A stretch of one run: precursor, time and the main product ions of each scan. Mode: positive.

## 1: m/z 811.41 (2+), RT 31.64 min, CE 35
strong (>30%): 737.13 680.31 736.50
medium (5-30%): 788.23 1165.50 1164.56 666.53 723.03 793.62 789.05 1222.56 1066.39 722.39 801.75 1166.57 1065.40 665.78 1221.55

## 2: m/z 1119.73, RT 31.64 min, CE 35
strong (>30%): 577.14 620.45 510.81

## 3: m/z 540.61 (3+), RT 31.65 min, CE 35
strong (>30%): 522.31 736.45
medium (5-30%): 453.59 474.87 489.09 509.20 496.17 438.21 491.30 309.32 680.00 375.04 523.28 478.19 327.05 464.38
weak (<5%): 513.44 368.27

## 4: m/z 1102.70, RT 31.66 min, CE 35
strong (>30%): 665.27 666.39 1084.58
medium (5-30%): 485.31 647.26 1044.47 648.38 486.32 1083.57 971.31 608.41 1043.40 891.69 607.33 892.40 893.30 504.24 970.43

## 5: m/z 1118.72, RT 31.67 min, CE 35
strong (>30%): 971.60 809.51 794.24 1053.42
medium (5-30%): 372.25 637.41 647.97

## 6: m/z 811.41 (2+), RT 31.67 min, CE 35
strong (>30%): 736.62 680.13
medium (5-30%): 737.48 788.18 1164.55 666.16 1165.59 723.18 680.99 722.42 793.25 1065.47 1221.68 801.68 788.95 1222.67
weak (<5%): 1066.51 1166.55

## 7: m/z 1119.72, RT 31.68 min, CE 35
strong (>30%): 729.04 962.52 667.70 1110.73 939.86
medium (5-30%): 776.74 896.52 931.36 1010.62

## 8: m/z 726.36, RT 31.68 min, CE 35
strong (>30%): 609.34 695.15 426.21 707.50
medium (5-30%): 551.32 492.31 281.27 708.58 661.05 495.08 706.10 455.99 543.28 710.27 450.45 463.32 399.16 615.30

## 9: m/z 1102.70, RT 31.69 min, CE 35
strong (>30%): 666.27 665.26 1084.64
medium (5-30%): 1044.30 648.41 647.30 486.29 485.25 607.35 892.38 1083.72 487.20 339.19 893.39 1043.24 891.43 971.51 608.30

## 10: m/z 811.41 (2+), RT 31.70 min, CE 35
strong (>30%): 736.64 680.11
medium (5-30%): 737.47 788.18 1164.52 1165.58 666.08 723.05 793.56 680.90 788.97 1221.65 801.72 1065.55 722.35
weak (<5%): 1222.60 1066.60 994.38

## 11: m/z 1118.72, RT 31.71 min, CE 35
strong (>30%): 888.45 1087.05 493.14
medium (5-30%): 1100.69 956.80 784.66 1044.75

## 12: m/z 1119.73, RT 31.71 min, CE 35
strong (>30%): 1091.62 1092.68
medium (5-30%): 1080.27 1091.01 831.93 666.00 1101.58 1007.21

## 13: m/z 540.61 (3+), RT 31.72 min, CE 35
strong (>30%): 522.30 736.33
medium (5-30%): 525.76 359.21 491.23 495.60 459.92 327.24 482.80 472.04 522.98 681.04 407.18 394.10 259.42 334.49 469.28 512.40

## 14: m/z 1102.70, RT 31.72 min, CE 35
strong (>30%): 665.26 666.27 1084.59 647.28
medium (5-30%): 648.43 1044.49 485.30 486.25 892.37 1083.67 339.25 971.66 607.26 893.31 971.06 1043.50 608.27 504.13

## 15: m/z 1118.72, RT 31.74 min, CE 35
strong (>30%): 956.47 615.53 1060.71 860.90
medium (5-30%): 958.06 1046.66 667.25 970.24 1075.53

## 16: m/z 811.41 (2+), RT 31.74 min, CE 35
strong (>30%): 737.08 680.19
medium (5-30%): 788.47 736.33 666.22 680.98 1165.60 722.84 1164.49 1222.59 1066.53 793.23 794.07
weak (<5%): 1166.57 723.49 1065.42 666.99 995.44

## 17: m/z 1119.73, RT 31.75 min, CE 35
strong (>30%): 785.18
medium (5-30%): 877.27 748.71 649.37 1101.45 941.03 720.63

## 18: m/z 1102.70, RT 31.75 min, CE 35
strong (>30%): 665.21 666.32 1084.70
medium (5-30%): 647.28 485.27 486.19 648.42 1044.57 1083.65 892.35 1043.67 339.13 893.33 971.54 891.52 607.39 608.32 504.24

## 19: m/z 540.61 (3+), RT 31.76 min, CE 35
strong (>30%): 736.37 522.40 523.30 491.18 606.28 335.75 679.75 312.24 425.38
medium (5-30%): 283.28 429.16 369.53 289.39 402.54 494.03 441.20 499.34 446.07

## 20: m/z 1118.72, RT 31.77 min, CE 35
strong (>30%): 1098.54 877.86
medium (5-30%): 667.53

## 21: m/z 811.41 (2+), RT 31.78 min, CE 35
strong (>30%): 736.67 680.14
medium (5-30%): 737.50 788.24 1165.56 1164.54 680.94 723.22 1222.66 666.54 728.03 665.78 1065.52 789.10 793.90 1221.54 722.52 1066.49

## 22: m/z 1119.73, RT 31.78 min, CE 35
strong (>30%): 843.08 809.40 795.15 1061.62 789.22
medium (5-30%): 938.38 1101.98 722.61

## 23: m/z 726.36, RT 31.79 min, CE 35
strong (>30%): 609.25 653.56 351.09 643.05 608.25 539.95 655.56 465.31 686.04 285.27
medium (5-30%): 690.94 367.85 710.25 533.59 563.40 708.47 639.38 370.24

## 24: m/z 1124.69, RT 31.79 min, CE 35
strong (>30%): 1066.63 1065.62
medium (5-30%): 1106.70 1105.67 995.61
weak (<5%): 994.57 1038.63 1096.75 1037.73 1067.67

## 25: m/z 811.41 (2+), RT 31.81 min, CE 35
strong (>30%): 736.68 680.51
medium (5-30%): 679.81 788.23 737.50 1164.52 1165.51 666.53 722.64 665.80 727.78 1222.58 793.18
weak (<5%): 801.84 1065.52 1066.57 1221.55 723.48

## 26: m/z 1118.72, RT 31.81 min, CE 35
strong (>30%): 959.31 485.13 1075.05 1001.61 907.11 1060.53 649.32 1100.57
medium (5-30%): 750.20

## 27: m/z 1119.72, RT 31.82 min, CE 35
strong (>30%): 1073.76 802.12 794.79
medium (5-30%): 896.60 795.42 667.55 1076.00 448.18 609.27 736.98

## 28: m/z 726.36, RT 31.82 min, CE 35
strong (>30%): 708.26 609.43 605.83 608.58 352.98 657.73 575.25
medium (5-30%): 684.72 620.22 668.27 709.79 552.37 503.04 261.39 462.34 400.39 253.88

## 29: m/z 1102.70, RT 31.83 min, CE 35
strong (>30%): 665.23 666.31 1084.58
medium (5-30%): 647.29 648.28 485.32 1044.43 1083.69 486.28 892.39 607.22 1043.59 487.28 504.28 989.51 891.46 339.25 608.44

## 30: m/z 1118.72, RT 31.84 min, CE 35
strong (>30%): 795.50 775.98 909.15 1025.35 923.55
medium (5-30%): 485.32

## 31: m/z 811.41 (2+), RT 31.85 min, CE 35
strong (>30%): 737.01 680.09 736.29
medium (5-30%): 1165.60 1164.59 788.55 722.70 681.02 666.56 787.78 1221.58 1222.53 793.11 801.81 665.89 1066.56 728.37 1065.47

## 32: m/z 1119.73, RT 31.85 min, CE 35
strong (>30%): 1061.63 768.63 810.44 907.47 972.56 879.14 962.42 602.47 797.19 799.59 830.97 649.54
medium (5-30%): 665.48 1006.66 683.52

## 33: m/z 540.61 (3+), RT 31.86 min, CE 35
strong (>30%): 727.93 397.00 523.46 736.60 324.26 468.04 510.99 522.60 327.22
medium (5-30%): 507.13 490.50 258.19 558.52 512.83 208.95 450.37

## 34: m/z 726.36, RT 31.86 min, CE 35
strong (>30%): 609.46
medium (5-30%): 703.60 685.28 347.30 571.27 707.46 656.20 596.15 487.92 628.36 564.11 341.15 603.30 593.86 520.36 717.40
weak (<5%): 661.31

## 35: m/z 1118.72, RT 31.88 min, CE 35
strong (>30%): 1035.00 681.21 892.89 668.31 825.63 1100.34 1118.40 535.08 956.36 531.33 913.70 739.19 842.09 933.20
medium (5-30%): 989.46 486.33

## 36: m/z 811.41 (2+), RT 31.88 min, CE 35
strong (>30%): 736.68 680.19
medium (5-30%): 737.48 788.31 1165.52 1164.54 722.71 680.92 666.19 1222.64 1066.48 728.07 793.92 666.93 789.08 1065.49 793.12
weak (<5%): 995.42

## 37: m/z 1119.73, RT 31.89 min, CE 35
strong (>30%): 811.09 1039.48 833.81 962.69 1075.69
medium (5-30%): 821.35 1091.87 1059.54 1101.57

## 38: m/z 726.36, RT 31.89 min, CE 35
strong (>30%): 609.16 707.29
medium (5-30%): 681.68 614.42 367.23 540.55 612.53 579.11 528.36 653.81 633.09 545.66 665.82 642.79 604.23 465.49 709.58 585.47

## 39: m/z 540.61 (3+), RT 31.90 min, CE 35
strong (>30%): 529.47 513.12 489.48 301.92 522.31 406.36 482.89 495.29 479.80 440.43 496.33 268.36 512.25 376.32 327.07 185.22
medium (5-30%): 234.12 293.21

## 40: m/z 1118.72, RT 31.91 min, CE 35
strong (>30%): 1097.39 1100.68 822.48 711.46 1009.98 849.43 682.35
medium (5-30%): 1092.21 1036.74

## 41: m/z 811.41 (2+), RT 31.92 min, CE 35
strong (>30%): 736.60 680.11
medium (5-30%): 737.60 788.11 1164.50 1165.56 722.66 681.08 666.59 1065.54 665.80 788.91 801.75 1221.66 793.76 1222.57 1066.52
weak (<5%): 1166.61

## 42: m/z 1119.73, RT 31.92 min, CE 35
strong (>30%): 1091.24 998.13 940.51 683.33 629.08 610.30 795.43 655.25
medium (5-30%): 957.54 776.90 737.38 1101.34

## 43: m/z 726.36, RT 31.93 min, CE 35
strong (>30%): 609.42 608.19 652.03
medium (5-30%): 698.79 509.57 369.24 504.06 681.60 708.09 576.30 707.42 570.45 566.48 694.95 663.93 613.30 709.27 578.19

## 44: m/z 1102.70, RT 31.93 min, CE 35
strong (>30%): 665.23 666.30 1084.55
medium (5-30%): 647.35 1044.44 485.19 648.42 486.24 892.50 1083.63 607.37 893.46 608.35 339.13 971.45 1043.56 504.32 989.54

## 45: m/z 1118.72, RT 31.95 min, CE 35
strong (>30%): 1080.25 1118.60 1086.18 1004.96 1100.50
medium (5-30%): 828.67

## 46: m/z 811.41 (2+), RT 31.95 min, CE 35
strong (>30%): 736.73 680.22 737.48
medium (5-30%): 1165.56 788.64 723.03 680.99 666.26 793.48 1164.49 1066.55 1222.66 788.04 1166.61 667.00 728.08
weak (<5%): 1221.79 1065.61

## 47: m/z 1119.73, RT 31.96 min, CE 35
strong (>30%): 856.12 838.21
medium (5-30%): 748.13

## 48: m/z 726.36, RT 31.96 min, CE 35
strong (>30%): 667.64 707.98 609.33 680.28 635.57 608.08 282.95 412.96 726.43 651.93 612.47 392.07 498.60 678.49 309.45
medium (5-30%): 685.32 690.29 264.98

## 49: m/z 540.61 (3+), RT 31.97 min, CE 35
strong (>30%): 532.31 521.97 477.18 523.52 366.19 482.87 472.17 736.53 363.40
medium (5-30%): 305.99 285.38 522.66 681.35 441.70 940.07 265.19 512.56 362.52

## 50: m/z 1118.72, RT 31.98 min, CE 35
strong (>30%): 682.38 685.43
medium (5-30%): 794.57 1049.38 402.13 442.36

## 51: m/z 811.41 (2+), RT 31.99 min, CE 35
strong (>30%): 736.98 680.13 736.34 788.11
medium (5-30%): 1164.53 722.68 1165.57 666.12 681.02 1065.45 793.25 727.90 1221.57 1066.50 1222.56 794.09 737.90 801.65

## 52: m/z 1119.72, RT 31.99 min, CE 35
strong (>30%): 1058.89 1067.85 492.38 955.37 923.66
medium (5-30%): 1091.24 762.35 939.55 910.68

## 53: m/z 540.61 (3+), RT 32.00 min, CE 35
strong (>30%): 736.77
medium (5-30%): 509.98 491.84 808.47 522.43
weak (<5%): 523.22 498.16 525.99 737.51 453.53 509.35 680.01 361.26 909.78 491.21 529.39

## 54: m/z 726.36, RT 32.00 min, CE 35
strong (>30%): 609.51 707.33 694.41 676.79 698.92 562.86 679.91 489.31 627.46 709.17
medium (5-30%): 666.40 458.79 708.33 610.51 322.29 624.72 611.31 711.27

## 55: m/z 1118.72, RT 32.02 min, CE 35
strong (>30%): 1100.67 1082.47 355.88 987.71
medium (5-30%): 681.76 1013.32

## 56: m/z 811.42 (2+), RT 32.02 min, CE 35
strong (>30%): 736.76 680.21
medium (5-30%): 737.57 788.21 1165.57 722.79 1164.56 666.57 681.03 793.78 1066.61 1222.66 1065.49 1166.59 723.55
weak (<5%): 788.90 728.42 665.82

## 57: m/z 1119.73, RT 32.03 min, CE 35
strong (>30%): 796.81 650.43 777.09 799.23 680.72 1091.54 794.20 746.36
medium (5-30%): 624.41 1100.79 729.39

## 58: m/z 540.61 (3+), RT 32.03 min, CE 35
strong (>30%): 327.12 419.95 736.46 523.41 458.71 386.05 522.74 525.37 490.16 273.10 350.04
medium (5-30%): 258.94 289.04 509.45 494.95 249.26 510.57 311.39

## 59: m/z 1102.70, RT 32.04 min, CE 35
strong (>30%): 665.25 666.28 647.30
medium (5-30%): 1084.59 1083.50 485.29 648.41 486.30 1043.38 892.41 1044.44 891.42 607.28 339.18 970.58 514.37 971.55
weak (<5%): 504.30

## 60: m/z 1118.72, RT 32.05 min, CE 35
strong (>30%): 599.52 902.04 558.12 1005.69 1100.32 956.37 978.15
medium (5-30%): 789.82 358.00

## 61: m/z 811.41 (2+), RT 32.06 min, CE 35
strong (>30%): 736.74 680.50
medium (5-30%): 737.57 788.25 679.85 1165.55 666.21 722.85 1164.51 793.51 1066.48 1065.49 728.04 1222.58
weak (<5%): 801.83 995.49 788.99 1166.63

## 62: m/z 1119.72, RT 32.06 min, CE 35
strong (>30%): 1061.03 961.07 939.01
medium (5-30%): 1021.40 1009.07 795.45 1000.86

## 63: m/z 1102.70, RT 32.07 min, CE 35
strong (>30%): 666.26 665.25 1084.50 1044.35
medium (5-30%): 648.20 485.36 647.26 486.26 892.45 1083.52 1043.39 893.34 339.15 607.35 989.61 608.39 971.62 536.75

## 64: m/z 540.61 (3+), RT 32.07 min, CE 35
strong (>30%): 736.43
medium (5-30%): 491.17 578.49 808.50 524.82 485.09 379.25 517.99 452.66 469.16 511.98 513.58 539.08 341.15 417.06 680.22 326.91 464.46

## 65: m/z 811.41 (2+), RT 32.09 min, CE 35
strong (>30%): 737.05 680.08 736.31
medium (5-30%): 788.13 722.67 1164.52 666.07 1165.51 793.52 680.99 1065.45 1221.57 789.01 1166.55 1066.55 994.41 1222.65 723.56

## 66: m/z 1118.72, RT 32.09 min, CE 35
strong (>30%): 794.41 1100.92 1098.10 1014.23 892.48 884.22
medium (5-30%): 743.06

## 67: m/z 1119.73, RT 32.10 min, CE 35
strong (>30%): 877.45 1101.48 1103.03 1048.84 796.38 431.40 875.47
medium (5-30%): 795.37 908.15

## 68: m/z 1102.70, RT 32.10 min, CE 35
strong (>30%): 665.22 666.31 1084.66
medium (5-30%): 647.30 648.40 485.33 1044.48 486.26 1083.64 1043.41 892.31 339.16 608.29 607.32 971.42 989.56 487.30 599.35

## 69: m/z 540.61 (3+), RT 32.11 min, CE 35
strong (>30%): 491.21 736.63 525.74 454.35
medium (5-30%): 522.47 523.65 406.38 1148.80 451.97 440.06 197.85 267.05 531.58 477.53 258.96 509.23 526.35 380.27

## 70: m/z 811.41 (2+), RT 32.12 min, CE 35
strong (>30%): 736.65 680.14
medium (5-30%): 737.49 788.47 681.01 1165.55 1164.52 722.62 666.11 793.58 1222.51 1065.55 801.99 1066.59 727.67
weak (<5%): 787.81 1221.60 723.49

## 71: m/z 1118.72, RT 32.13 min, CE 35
strong (>30%): 439.24 682.28 988.83 920.10 733.99 792.50 905.44 776.04 956.50 836.37 722.31

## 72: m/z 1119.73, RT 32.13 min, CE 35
strong (>30%): 957.17 794.37 859.45 683.00
medium (5-30%): 1064.74 876.16 762.59 1062.67 892.80 1101.67

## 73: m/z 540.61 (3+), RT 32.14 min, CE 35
strong (>30%): 532.39 534.43 460.57 526.80 478.38 481.08
medium (5-30%): 522.37 491.62 366.41 378.78 525.60 469.31 294.24 505.18 524.23 1221.98 482.20 808.55

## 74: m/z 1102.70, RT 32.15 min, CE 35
strong (>30%): 665.29 666.26 1084.59
medium (5-30%): 647.25 1083.58 485.23 486.21 648.27 892.43 1044.50 1043.42 607.35 891.29 970.43 608.35 971.48 514.17
weak (<5%): 339.13
